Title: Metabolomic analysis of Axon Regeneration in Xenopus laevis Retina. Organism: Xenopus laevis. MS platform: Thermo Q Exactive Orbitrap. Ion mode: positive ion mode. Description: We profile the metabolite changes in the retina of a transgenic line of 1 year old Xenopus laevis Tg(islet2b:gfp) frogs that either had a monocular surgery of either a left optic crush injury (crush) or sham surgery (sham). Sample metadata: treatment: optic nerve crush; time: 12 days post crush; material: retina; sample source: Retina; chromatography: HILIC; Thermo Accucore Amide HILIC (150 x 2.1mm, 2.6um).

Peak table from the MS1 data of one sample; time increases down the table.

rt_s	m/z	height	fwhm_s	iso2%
109	536.364	1.2e5	26	-
109	91.054	1.2e5	16	-
109	302.284	1.2e5	8	-
109	315.308	1.1e5	14	-
109	208.133	1.1e5	8	-
109	200.200	1.1e5	10	-
109	214.216	1.1e5	10	-
109	330.315	1.1e5	10	-
109	155.144	1.1e5	9	-
109	272.277	1.1e5	30	-
109	553.312	1.0e5	9	-
109	200.237	1.0e5	5	-
109	173.078	9.9e4	15	-
109	390.239	9.4e4	26	-
109	342.336	9.4e4	12	-
109	188.164	9.2e4	14	-
109	436.263	9.2e4	19	-
109	550.349	9.0e4	9	-
109	286.293	8.8e4	5	-
109	143.118	8.7e4	10	-
109	272.258	8.6e4	31	-
109	704.545	8.4e4	9	-
109	183.193	8.4e4	5	-
109	376.356	8.4e4	12	-
109	277.104	8.3e4	13	-
109	340.257	8.1e4	6	-
109	416.284	8.1e4	7	-
109	437.235	7.9e4	13	-
112	284.343	9.1e4	9	-
114	84.058	6.4e5	12	-
115	69.045	1.1e6	24	-
115	83.053	1.9e5	6	-
115	420.331	1.3e5	168	-
120	136.062	1.3e5	93	-
121	83.056	2.5e5	8	-
122	273.167	7.0e5	8	-
122	217.104	5.4e5	4	-
122	147.121	5.4e5	4	-
122	261.130	4.2e5	4	-
122	305.156	4.0e5	4	-
